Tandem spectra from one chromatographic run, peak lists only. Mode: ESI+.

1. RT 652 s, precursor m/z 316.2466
ion at 299.1924, 2; ion at 298.2485, 6; ion at 271.1127, 4; ion at 257.2241, 100; ion at 256.3051, 10; ion at 255.2170, 4; ion at 155.1580, 20

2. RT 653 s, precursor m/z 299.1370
ion at 285.2094, 4; ion at 284.2300, 26; ion at 282.2282, 17; ion at 281.2501, 10; ion at 272.2491, 10; ion at 271.2328, 100; ion at 269.2352, 5; ion at 257.2401, 17; ion at 256.2178, 6; ion at 255.2319, 17; ion at 254.2288, 17; ion at 253.2432, 5; ion at 241.2705, 3; ion at 240.1911, 21; ion at 239.2035, 17; ion at 238.2103, 8; ion at 227.2099, 5; ion at 226.1950, 13; ion at 225.1613, 6; ion at 212.1907, 6; ion at 211.1698, 5; ion at 198.1252, 5

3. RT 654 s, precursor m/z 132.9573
ion at 106.0180, 3; ion at 105.0795, 100; ion at 101.0815, 47; ion at 91.0849, 6; ion at 90.0338, 3; ion at 88.9475, 58; ion at 87.1166, 7; ion at 86.0998, 4

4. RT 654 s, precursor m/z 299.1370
ion at 285.2697, 4; ion at 284.1916, 29; ion at 283.2960, 3; ion at 282.1960, 16; ion at 281.2323, 11; ion at 272.2276, 12; ion at 271.2206, 100; ion at 269.2549, 3; ion at 257.2051, 18; ion at 256.2008, 7; ion at 255.2359, 17; ion at 254.2049, 16; ion at 253.2094, 5; ion at 240.2006, 22; ion at 239.1868, 18; ion at 238.2079, 6; ion at 227.1900, 6; ion at 226.1613, 13; ion at 225.1723, 7; ion at 212.1596, 7; ion at 211.1319, 4; ion at 198.1311, 6

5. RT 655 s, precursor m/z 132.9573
ion at 101.0385, 100; ion at 89.0351, 92; ion at 88.0586, 13

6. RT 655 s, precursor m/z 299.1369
ion at 285.2177, 4; ion at 284.1970, 28; ion at 282.2146, 16; ion at 281.2412, 10; ion at 272.2217, 12; ion at 271.2381, 100; ion at 269.1997, 4; ion at 257.2047, 17; ion at 256.2140, 7; ion at 255.2236, 17; ion at 254.1836, 14; ion at 253.2116, 5; ion at 241.1907, 3; ion at 240.1950, 22; ion at 239.1836, 19; ion at 238.1867, 7; ion at 227.1788, 6; ion at 226.1702, 13; ion at 225.1595, 8; ion at 212.1529, 8; ion at 211.1267, 5; ion at 198.1289, 6

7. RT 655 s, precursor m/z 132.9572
ion at 105.0923, 100; ion at 101.0263, 38; ion at 91.0846, 5; ion at 89.0870, 43; ion at 87.0420, 8; ion at 86.1209, 5

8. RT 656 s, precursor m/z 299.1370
ion at 285.2165, 4; ion at 284.1969, 27; ion at 282.2100, 16; ion at 281.2101, 11; ion at 272.2332, 12; ion at 271.2231, 100; ion at 270.3340, 3; ion at 269.2417, 4; ion at 257.2176, 18; ion at 256.2081, 7; ion at 255.2357, 18; ion at 254.2370, 17; ion at 253.2149, 5; ion at 240.1951, 23; ion at 239.2289, 19; ion at 238.2051, 7; ion at 227.1819, 5; ion at 226.1722, 13; ion at 225.1480, 8; ion at 212.1782, 8; ion at 211.1408, 6; ion at 198.1458, 6

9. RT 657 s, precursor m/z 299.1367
ion at 285.2674, 3; ion at 284.1972, 26; ion at 282.2054, 16; ion at 281.2450, 10; ion at 272.2233, 12; ion at 271.2364, 100; ion at 269.2313, 5; ion at 257.2170, 17; ion at 256.1877, 7; ion at 255.2462, 17; ion at 254.2114, 15; ion at 253.2373, 6; ion at 241.1916, 4; ion at 240.2025, 22; ion at 239.2098, 19; ion at 238.2216, 7; ion at 227.1756, 5; ion at 226.1784, 14; ion at 225.1412, 7; ion at 212.1891, 7; ion at 211.1537, 6; ion at 198.1942, 5

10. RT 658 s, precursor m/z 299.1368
ion at 285.2050, 3; ion at 284.1645, 27; ion at 282.1760, 17; ion at 281.2025, 11; ion at 272.1866, 12; ion at 271.1805, 100; ion at 269.1375, 4; ion at 257.1770, 17; ion at 256.1458, 7; ion at 255.1994, 19; ion at 254.1559, 15; ion at 253.1729, 5; ion at 241.2502, 4; ion at 240.1579, 22; ion at 239.1425, 18; ion at 238.1746, 8; ion at 227.1447, 6; ion at 226.1227, 14; ion at 225.1368, 8; ion at 212.1279, 8; ion at 211.0824, 5; ion at 198.0920, 6

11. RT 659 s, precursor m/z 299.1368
ion at 285.2120, 4; ion at 284.1898, 30; ion at 282.1810, 15; ion at 281.2487, 13; ion at 272.1842, 13; ion at 271.2027, 100; ion at 269.2381, 4; ion at 257.1927, 19; ion at 256.2100, 6; ion at 255.2054, 15; ion at 254.1776, 17; ion at 253.2357, 7; ion at 241.1521, 3; ion at 240.1724, 22; ion at 239.1585, 18; ion at 238.1585, 7; ion at 227.1357, 5; ion at 226.1242, 13; ion at 225.1656, 6; ion at 212.1865, 7; ion at 211.1470, 6; ion at 198.1180, 6

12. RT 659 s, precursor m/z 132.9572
ion at 106.0434, 2; ion at 105.1190, 100; ion at 101.0300, 54; ion at 93.1022, 3; ion at 90.0461, 2; ion at 88.9682, 51; ion at 87.1015, 7

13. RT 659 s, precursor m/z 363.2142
ion at 345.2845, 58; ion at 327.3062, 100; ion at 315.2626, 8; ion at 309.2984, 58; ion at 299.2962, 6; ion at 297.2560, 20; ion at 291.2810, 17; ion at 285.2473, 8; ion at 281.2850, 14; ion at 279.2434, 8; ion at 269.2481, 14; ion at 267.2754, 25; ion at 263.2376, 5; ion at 251.2038, 9; ion at 249.2682, 7; ion at 243.2398, 5; ion at 241.2182, 7; ion at 225.2079, 5; ion at 223.1662, 5; ion at 209.1882, 4; ion at 187.1824, 4; ion at 121.1104, 10

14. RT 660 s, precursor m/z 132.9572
ion at 119.0159, 3; ion at 114.9943, 3; ion at 103.1300, 4; ion at 101.0356, 88; ion at 90.0913, 5; ion at 89.0126, 100

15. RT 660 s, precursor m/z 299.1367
ion at 285.1807, 3; ion at 284.1770, 26; ion at 283.1760, 3; ion at 282.1893, 17; ion at 281.1794, 13; ion at 272.2128, 13; ion at 271.2089, 100; ion at 269.2254, 4; ion at 257.1700, 17; ion at 256.1692, 7; ion at 255.2000, 18; ion at 254.1970, 16; ion at 253.1958, 6; ion at 240.1703, 20; ion at 239.1636, 18; ion at 238.1407, 7; ion at 227.1450, 6; ion at 226.1193, 13; ion at 225.1419, 7; ion at 212.1400, 6; ion at 211.1082, 5; ion at 198.1655, 5

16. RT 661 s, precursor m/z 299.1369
ion at 285.1609, 4; ion at 284.1748, 26; ion at 282.1713, 17; ion at 281.2164, 12; ion at 272.1793, 11; ion at 271.2339, 100; ion at 269.2046, 4; ion at 257.1970, 17; ion at 256.2278, 7; ion at 255.2316, 15; ion at 254.1890, 17; ion at 253.1945, 6; ion at 241.1834, 3; ion at 240.1702, 21; ion at 239.1455, 17; ion at 238.1569, 6; ion at 227.1756, 6; ion at 226.1479, 12; ion at 225.1292, 6; ion at 212.1039, 7; ion at 211.2068, 5; ion at 198.1193, 6

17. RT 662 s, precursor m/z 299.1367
ion at 285.2025, 3; ion at 284.1666, 28; ion at 283.1726, 3; ion at 282.1884, 15; ion at 281.2318, 14; ion at 272.2233, 15; ion at 271.2138, 100; ion at 269.2411, 5; ion at 257.2076, 19; ion at 256.2492, 7; ion at 255.2096, 17; ion at 254.1930, 16; ion at 253.2035, 6; ion at 240.1850, 23; ion at 239.1633, 16; ion at 238.1891, 8; ion at 227.1537, 6; ion at 226.1371, 12; ion at 225.1535, 7; ion at 212.1472, 9; ion at 211.1574, 6; ion at 198.1037, 6

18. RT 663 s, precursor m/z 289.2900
ion at 107.1081, 11; ion at 106.1172, 100; ion at 89.1133, 3

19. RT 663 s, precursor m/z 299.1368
ion at 285.1985, 4; ion at 284.1916, 27; ion at 283.2017, 3; ion at 282.1732, 17; ion at 281.2448, 14; ion at 272.2107, 11; ion at 271.2175, 100; ion at 269.2025, 4; ion at 257.1816, 18; ion at 256.1858, 8; ion at 255.2222, 17; ion at 254.1849, 16; ion at 253.2100, 7; ion at 240.1771, 23; ion at 239.1674, 19; ion at 238.1768, 6; ion at 227.1579, 6; ion at 226.1566, 14; ion at 225.1446, 7; ion at 212.1590, 6; ion at 211.1433, 6; ion at 198.0916, 7

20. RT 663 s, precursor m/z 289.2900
ion at 271.3321, 12; ion at 270.3398, 17; ion at 107.0925, 15; ion at 106.1073, 100; ion at 102.1142, 2; ion at 89.0937, 5; ion at 88.0965, 27

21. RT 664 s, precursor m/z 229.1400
ion at 212.1740, 8; ion at 211.1534, 100; ion at 201.1769, 7; ion at 199.0493, 3; ion at 197.0952, 10; ion at 194.1791, 5; ion at 193.1175, 10; ion at 187.1232, 6; ion at 186.1562, 3; ion at 185.1250, 3; ion at 183.1805, 6; ion at 173.1602, 4; ion at 170.1021, 2; ion at 169.1052, 5; ion at 147.0959, 41; ion at 141.0892, 5; ion at 129.0839, 39; ion at 117.0813, 3

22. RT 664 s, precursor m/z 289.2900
ion at 257.1700, 4; ion at 247.2661, 2; ion at 243.1844, 4; ion at 107.1380, 100

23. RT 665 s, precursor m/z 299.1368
ion at 285.1968, 4; ion at 284.2242, 27; ion at 282.2224, 18; ion at 281.2557, 16; ion at 272.2118, 12; ion at 271.2129, 100; ion at 269.2546, 5; ion at 267.2501, 4; ion at 257.1821, 17; ion at 256.2300, 9; ion at 255.2269, 17; ion at 254.1939, 14; ion at 253.2427, 8; ion at 240.1884, 21; ion at 239.1800, 19; ion at 238.1966, 7; ion at 227.1746, 6; ion at 226.1581, 14; ion at 225.1518, 7; ion at 212.1788, 7; ion at 211.1412, 4; ion at 198.0913, 6

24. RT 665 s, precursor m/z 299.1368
ion at 285.2646, 4; ion at 284.2151, 27; ion at 282.1904, 17; ion at 281.2656, 20; ion at 272.2276, 11; ion at 271.2512, 100; ion at 269.2188, 4; ion at 257.1988, 20; ion at 256.2295, 8; ion at 255.2300, 20; ion at 254.2166, 15; ion at 253.2114, 8; ion at 241.2623, 5; ion at 240.1959, 22; ion at 239.1965, 18; ion at 238.2098, 8; ion at 227.1604, 5; ion at 226.1718, 15; ion at 225.1400, 7; ion at 212.1648, 8; ion at 211.1266, 6; ion at 198.1037, 7

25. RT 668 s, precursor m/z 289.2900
ion at 271.3776, 27; ion at 270.3705, 100; ion at 244.3502, 7; ion at 107.1255, 5; ion at 106.1046, 42; ion at 102.1619, 10; ion at 88.1444, 19

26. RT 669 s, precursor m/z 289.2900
ion at 272.3208, 3; ion at 261.0917, 3; ion at 257.0689, 5; ion at 226.2699, 28; ion at 188.1956, 2; ion at 107.1262, 100; ion at 104.1396, 10; ion at 103.1240, 13; ion at 89.1245, 37

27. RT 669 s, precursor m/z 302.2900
ion at 285.2528, 100; ion at 246.2986, 10; ion at 228.2408, 6; ion at 225.2066, 4; ion at 220.1808, 3; ion at 219.1847, 3; ion at 207.1909, 5; ion at 202.1536, 26; ion at 201.1732, 74; ion at 189.1489, 3; ion at 183.1646, 14; ion at 176.1821, 3; ion at 173.1284, 9; ion at 165.2023, 3; ion at 158.1839, 4; ion at 155.1317, 4; ion at 150.1096, 3; ion at 141.1214, 3; ion at 132.1172, 35; ion at 131.1162, 7; ion at 104.1163, 11; ion at 103.1378, 3

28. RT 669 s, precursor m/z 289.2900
ion at 271.3622, 18; ion at 270.3980, 100; ion at 244.3553, 7; ion at 107.1804, 3; ion at 106.1449, 49; ion at 102.1548, 10; ion at 88.1113, 19

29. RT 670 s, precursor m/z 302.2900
ion at 285.2388, 100; ion at 284.1280, 6; ion at 246.2741, 16; ion at 228.2016, 8; ion at 225.2346, 4; ion at 220.1857, 4; ion at 219.1782, 4; ion at 207.1588, 6; ion at 202.1622, 40; ion at 201.1696, 100; ion at 183.1690, 20; ion at 176.1696, 7; ion at 158.1569, 8; ion at 155.1199, 5; ion at 150.1049, 5; ion at 141.1302, 3; ion at 132.1155, 66; ion at 131.1185, 16; ion at 129.1184, 3; ion at 104.0997, 21; ion at 103.1414, 8; ion at 90.0793, 3

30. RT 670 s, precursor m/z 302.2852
ion at 285.2620, 91; ion at 246.2870, 16; ion at 228.2419, 7; ion at 225.2397, 3; ion at 220.2300, 4; ion at 219.1888, 3; ion at 207.1829, 5; ion at 202.1489, 37; ion at 201.1320, 100; ion at 183.1748, 22; ion at 176.1568, 8; ion at 173.1263, 13; ion at 159.1399, 3; ion at 158.1581, 10; ion at 155.1214, 4; ion at 150.0784, 5; ion at 141.0884, 3; ion at 132.1163, 74; ion at 131.1219, 17; ion at 115.1194, 3; ion at 104.0978, 26; ion at 103.0842, 10

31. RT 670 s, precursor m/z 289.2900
ion at 275.1742, 3; ion at 272.1829, 37; ion at 268.2138, 3; ion at 261.3220, 6; ion at 259.1829, 4; ion at 257.1967, 25; ion at 246.0556, 11; ion at 242.2481, 8; ion at 231.1402, 3; ion at 214.1212, 4; ion at 192.1607, 5; ion at 184.1993, 3; ion at 183.2285, 4; ion at 173.1717, 7; ion at 142.0720, 4; ion at 103.1326, 100

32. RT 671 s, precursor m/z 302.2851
ion at 285.2640, 92; ion at 258.2566, 3; ion at 246.2960, 18; ion at 228.2836, 8; ion at 225.2345, 3; ion at 219.1864, 3; ion at 207.2339, 4; ion at 202.1720, 44; ion at 201.1911, 100; ion at 183.1770, 21; ion at 176.1899, 9; ion at 173.2238, 12; ion at 158.1709, 12; ion at 155.1405, 5; ion at 141.1609, 4; ion at 132.1309, 79; ion at 131.1079, 20; ion at 129.1044, 2; ion at 115.1275, 3; ion at 104.0989, 27; ion at 103.0971, 9; ion at 90.0940, 3

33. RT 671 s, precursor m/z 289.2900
ion at 272.1258, 2; ion at 257.1013, 2; ion at 245.3017, 21; ion at 107.1035, 53; ion at 102.1328, 100

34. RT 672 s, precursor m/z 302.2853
ion at 285.2711, 89; ion at 284.2409, 10; ion at 228.2828, 11; ion at 220.2018, 6; ion at 207.2087, 4; ion at 202.1522, 43; ion at 201.1681, 100; ion at 183.1671, 21; ion at 176.1518, 9; ion at 173.1626, 10; ion at 170.2175, 4; ion at 159.1792, 3; ion at 158.1776, 15; ion at 155.1233, 4; ion at 150.1833, 6; ion at 141.1481, 5; ion at 132.1040, 86; ion at 131.1312, 20; ion at 115.1145, 5; ion at 104.1231, 29; ion at 103.1289, 12; ion at 90.0534, 4

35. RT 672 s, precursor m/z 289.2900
ion at 271.3284, 76; ion at 226.2872, 4; ion at 107.1134, 13; ion at 106.1216, 100; ion at 102.1388, 26; ion at 89.1104, 5; ion at 88.1019, 41

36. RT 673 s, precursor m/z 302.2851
ion at 285.2767, 67; ion at 246.2726, 16; ion at 228.2388, 9; ion at 220.2487, 5; ion at 219.1971, 4; ion at 207.1335, 4; ion at 202.1508, 43; ion at 201.1549, 100; ion at 183.1709, 21; ion at 173.1253, 11; ion at 165.1716, 2; ion at 159.1980, 3; ion at 158.1547, 11; ion at 157.1216, 3; ion at 155.1047, 5; ion at 150.1067, 7; ion at 141.1141, 3; ion at 132.0878, 82; ion at 131.1373, 19; ion at 129.1203, 3; ion at 104.1081, 25; ion at 103.1113, 10

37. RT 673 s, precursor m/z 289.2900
ion at 245.2870, 3; ion at 107.1241, 12; ion at 106.1056, 100; ion at 102.1389, 21

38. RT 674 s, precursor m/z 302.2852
ion at 285.2841, 68; ion at 246.2951, 20; ion at 228.2334, 10; ion at 220.2589, 5; ion at 219.2518, 3; ion at 207.2441, 4; ion at 202.1732, 43; ion at 201.1584, 100; ion at 183.1728, 23; ion at 176.1325, 10; ion at 173.1614, 12; ion at 158.1800, 10; ion at 155.2000, 6; ion at 150.1450, 7; ion at 141.1629, 4; ion at 132.1154, 77; ion at 131.1249, 18; ion at 129.1250, 3; ion at 115.1174, 3; ion at 104.1002, 26; ion at 103.1077, 9; ion at 90.0793, 4

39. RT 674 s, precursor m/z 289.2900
ion at 271.3302, 56; ion at 107.1274, 10; ion at 106.1453, 100; ion at 89.0980, 4

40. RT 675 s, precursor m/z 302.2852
ion at 285.2900, 54; ion at 246.2718, 17; ion at 228.2288, 9; ion at 220.2320, 4; ion at 219.1368, 4; ion at 207.2245, 3; ion at 202.1508, 41; ion at 201.1419, 100; ion at 183.1601, 21; ion at 176.1709, 7; ion at 173.1629, 12; ion at 159.1196, 3; ion at 158.1755, 12; ion at 157.1629, 3; ion at 155.1656, 4; ion at 150.0841, 6; ion at 141.1391, 4; ion at 132.1188, 79; ion at 131.1390, 18; ion at 115.0947, 4; ion at 104.0912, 25; ion at 103.1044, 11

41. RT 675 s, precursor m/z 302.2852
ion at 285.3359, 56; ion at 284.7062, 11; ion at 228.2794, 9; ion at 220.2152, 5; ion at 219.2457, 4; ion at 202.1951, 43; ion at 201.1895, 100; ion at 183.1813, 22; ion at 176.2260, 9; ion at 173.1815, 14; ion at 170.2193, 3; ion at 159.1865, 4; ion at 155.1617, 6; ion at 150.1283, 7; ion at 141.1555, 4; ion at 132.1438, 83; ion at 131.1592, 22; ion at 122.1280, 2; ion at 116.1341, 2; ion at 115.1451, 4; ion at 103.1239, 10; ion at 90.1044, 4

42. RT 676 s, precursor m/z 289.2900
ion at 271.3326, 38; ion at 245.2959, 2; ion at 244.3076, 18; ion at 226.2768, 4; ion at 107.1375, 6; ion at 106.1349, 100; ion at 102.1352, 24

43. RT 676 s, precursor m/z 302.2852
ion at 285.2833, 44; ion at 258.3000, 3; ion at 246.2639, 17; ion at 228.2126, 10; ion at 220.2119, 4; ion at 219.2463, 3; ion at 202.1656, 42; ion at 201.1767, 100; ion at 183.1442, 21; ion at 176.1907, 9; ion at 173.1324, 14; ion at 159.1500, 3; ion at 158.1350, 10; ion at 155.1415, 4; ion at 150.0818, 7; ion at 141.1066, 4; ion at 132.1075, 81; ion at 131.1179, 20; ion at 115.0730, 3; ion at 104.1035, 25; ion at 103.0963, 10; ion at 90.0713, 4

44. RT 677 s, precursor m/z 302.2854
ion at 285.2952, 48; ion at 246.3104, 18; ion at 220.2188, 4; ion at 219.1792, 2; ion at 207.1653, 3; ion at 202.1419, 43; ion at 201.1545, 100; ion at 183.1529, 21; ion at 176.1633, 10; ion at 173.1438, 13; ion at 159.1699, 3; ion at 158.1788, 14; ion at 155.1342, 5; ion at 150.0992, 7; ion at 141.1297, 4; ion at 132.1129, 90; ion at 131.1348, 21; ion at 115.1382, 4; ion at 104.1372, 28; ion at 103.1138, 11; ion at 99.1225, 2; ion at 90.1133, 4

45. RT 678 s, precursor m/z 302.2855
ion at 285.2593, 44; ion at 284.3406, 5; ion at 246.2739, 17; ion at 228.2498, 9; ion at 220.1834, 4; ion at 219.1103, 4; ion at 207.1365, 3; ion at 202.1520, 42; ion at 201.1515, 100; ion at 183.1403, 21; ion at 176.1586, 9; ion at 173.1068, 12; ion at 170.2047, 3; ion at 159.1183, 3; ion at 158.1427, 12; ion at 150.0873, 7; ion at 141.1841, 4; ion at 132.0946, 83; ion at 131.0899, 21; ion at 104.0916, 29; ion at 103.1312, 11; ion at 90.0633, 3

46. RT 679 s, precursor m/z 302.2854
ion at 285.2781, 37; ion at 258.2949, 2; ion at 240.2962, 2; ion at 220.2685, 4; ion at 219.2101, 3; ion at 202.1620, 41; ion at 201.1803, 100; ion at 183.1935, 22; ion at 176.1856, 8; ion at 173.1619, 13; ion at 159.1761, 3; ion at 158.1946, 14; ion at 157.1486, 2; ion at 155.1798, 5; ion at 150.1376, 7; ion at 141.1548, 4; ion at 132.1389, 84; ion at 131.1692, 18; ion at 115.1252, 4; ion at 104.1172, 28; ion at 103.1363, 11

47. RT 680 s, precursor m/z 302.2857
ion at 285.2326, 34; ion at 246.2479, 17; ion at 228.2282, 9; ion at 220.2654, 4; ion at 219.1898, 3; ion at 202.1131, 41; ion at 201.1281, 100; ion at 183.1578, 22; ion at 176.1360, 9; ion at 173.1290, 13; ion at 170.2156, 3; ion at 159.1696, 2; ion at 158.1300, 13; ion at 155.1120, 5; ion at 141.1153, 4; ion at 132.1074, 85; ion at 131.1110, 20; ion at 129.0526, 3; ion at 116.1189, 3; ion at 115.1110, 4; ion at 104.0949, 28; ion at 103.0838, 9

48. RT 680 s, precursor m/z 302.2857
ion at 285.2523, 28; ion at 258.2802, 3; ion at 246.2816, 17; ion at 228.2213, 8; ion at 220.1789, 5; ion at 219.2598, 3; ion at 202.1790, 39; ion at 201.1934, 100; ion at 183.1299, 21; ion at 176.1678, 9; ion at 173.1454, 14; ion at 159.1443, 4; ion at 158.1646, 12; ion at 155.1244, 6; ion at 150.0834, 6; ion at 141.1065, 4; ion at 132.0979, 82; ion at 131.1084, 20; ion at 115.1004, 3; ion at 104.1044, 28; ion at 103.1201, 11; ion at 90.0590, 4

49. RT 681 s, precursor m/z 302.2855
ion at 285.2294, 27; ion at 284.3467, 5; ion at 246.2536, 18; ion at 228.2613, 10; ion at 220.2026, 4; ion at 219.0845, 4; ion at 202.1507, 44; ion at 201.1645, 100; ion at 183.1395, 21; ion at 176.1508, 10; ion at 173.1559, 12; ion at 159.1311, 3; ion at 158.1575, 14; ion at 155.1490, 5; ion at 150.0924, 8; ion at 141.1397, 3; ion at 132.1194, 92; ion at 131.1270, 24; ion at 115.0689, 4; ion at 104.1028, 32; ion at 103.0899, 12; ion at 90.0713, 3

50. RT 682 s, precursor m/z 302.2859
ion at 285.2502, 21; ion at 284.3532, 5; ion at 246.2692, 16; ion at 228.2260, 9; ion at 220.1609, 5; ion at 202.1374, 43; ion at 201.1601, 100; ion at 183.1525, 20; ion at 176.1476, 9; ion at 173.1028, 13; ion at 170.2061, 3; ion at 159.2045, 4; ion at 158.1651, 15; ion at 155.1022, 5; ion at 150.0766, 8; ion at 141.1102, 4; ion at 132.1117, 94; ion at 131.1145, 24; ion at 129.1099, 3; ion at 104.1025, 32; ion at 103.0945, 13; ion at 90.0782, 4

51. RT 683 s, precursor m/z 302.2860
ion at 285.2540, 14; ion at 246.2396, 15; ion at 228.2173, 8; ion at 220.2370, 4; ion at 219.1596, 4; ion at 202.1477, 40; ion at 201.1479, 92; ion at 183.1380, 21; ion at 176.1542, 10; ion at 173.1223, 13; ion at 159.1619, 3; ion at 158.1602, 14; ion at 155.1316, 5; ion at 150.1360, 8; ion at 141.1369, 3; ion at 132.0991, 100; ion at 131.1168, 25; ion at 116.1264, 3; ion at 115.1496, 3; ion at 104.1101, 36; ion at 103.0967, 14; ion at 90.0712, 4

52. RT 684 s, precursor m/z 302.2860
ion at 285.2702, 9; ion at 284.3148, 7; ion at 258.2894, 3; ion at 246.2959, 16; ion at 228.2197, 7; ion at 220.1236, 3; ion at 202.1654, 36; ion at 201.1655, 89; ion at 183.1521, 19; ion at 176.1209, 11; ion at 173.1620, 11; ion at 170.2039, 4; ion at 159.1138, 4; ion at 158.1553, 16; ion at 155.1308, 6; ion at 150.1120, 8; ion at 141.0957, 4; ion at 132.1164, 100; ion at 131.1204, 29; ion at 104.1054, 37; ion at 103.1079, 15; ion at 90.0755, 4

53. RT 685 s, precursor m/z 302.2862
ion at 285.2487, 7; ion at 258.2432, 4; ion at 246.2987, 13; ion at 228.2846, 8; ion at 220.2762, 3; ion at 219.1697, 2; ion at 202.1706, 36; ion at 201.1679, 74; ion at 183.1700, 17; ion at 176.1507, 13; ion at 173.1635, 9; ion at 159.1896, 3; ion at 158.1242, 14; ion at 150.1030, 8; ion at 141.1080, 3; ion at 132.1118, 100; ion at 131.1415, 26; ion at 129.1274, 2; ion at 115.1038, 3; ion at 104.1434, 30; ion at 103.1053, 14

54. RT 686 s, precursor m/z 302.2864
ion at 285.2273, 5; ion at 284.3160, 12; ion at 258.1978, 4; ion at 246.2469, 13; ion at 228.1976, 6; ion at 220.2289, 4; ion at 214.2299, 4; ion at 202.1670, 36; ion at 201.1288, 82; ion at 183.1472, 18; ion at 176.1526, 12; ion at 173.1354, 11; ion at 159.1253, 3; ion at 158.1803, 16; ion at 155.1336, 5; ion at 150.1028, 7; ion at 141.1412, 3; ion at 132.0830, 100; ion at 131.1236, 23; ion at 104.0823, 35; ion at 103.0957, 14; ion at 90.0649, 4

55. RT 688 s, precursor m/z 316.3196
ion at 299.3356, 21; ion at 284.2296, 3; ion at 273.1467, 3; ion at 272.3302, 20; ion at 271.0926, 6; ion at 254.3216, 3; ion at 228.2518, 3; ion at 216.1543, 4; ion at 215.1821, 4; ion at 146.0754, 5; ion at 106.1081, 100; ion at 102.0895, 16

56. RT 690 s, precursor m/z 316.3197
ion at 289.1284, 2; ion at 285.2452, 4; ion at 284.2145, 6; ion at 273.3403, 5; ion at 271.1661, 8; ion at 270.3340, 4; ion at 257.2508, 2; ion at 254.3062, 8; ion at 216.2325, 4; ion at 146.0762, 6; ion at 106.1313, 100; ion at 102.1390, 25

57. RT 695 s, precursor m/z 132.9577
ion at 118.9536, 4; ion at 105.0941, 29; ion at 103.0502, 2; ion at 101.0459, 100; ion at 91.0961, 4; ion at 90.0965, 4; ion at 89.0848, 81; ion at 88.0874, 4; ion at 87.0385, 8

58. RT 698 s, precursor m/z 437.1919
ion at 419.3535, 10; ion at 407.3193, 8; ion at 405.2347, 5; ion at 393.2799, 2; ion at 391.2604, 2; ion at 377.3146, 3; ion at 304.1989, 5; ion at 303.2393, 100; ion at 243.2148, 4

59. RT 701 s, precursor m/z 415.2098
ion at 397.3567, 12; ion at 387.2783, 3; ion at 383.3665, 3; ion at 369.2794, 3; ion at 359.1884, 11; ion at 355.2274, 2; ion at 340.3874, 16; ion at 339.3988, 10; ion at 322.3554, 6; ion at 321.3437, 4; ion at 302.2292, 6; ion at 301.2643, 2; ion at 295.2064, 36; ion at 279.2419, 6; ion at 277.1498, 10; ion at 259.1507, 4; ion at 247.1136, 8; ion at 151.1124, 3; ion at 145.0845, 3; ion at 133.0688, 14; ion at 127.0620, 7; ion at 119.0883, 100

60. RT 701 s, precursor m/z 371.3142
ion at 355.2208, 4; ion at 353.4052, 3; ion at 339.1664, 14; ion at 325.3167, 2; ion at 311.1102, 20; ion at 259.2580, 100; ion at 241.2096, 34; ion at 223.0723, 2; ion at 147.0921, 38; ion at 129.1006, 50; ion at 111.1056, 13

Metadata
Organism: Homo sapiens
MS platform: LTQ Orbitrap Velos (Thermo Scientific)
This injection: material: maternal plasma
Title: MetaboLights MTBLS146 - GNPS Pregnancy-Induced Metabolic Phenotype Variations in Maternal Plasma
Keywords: Homo sapiens
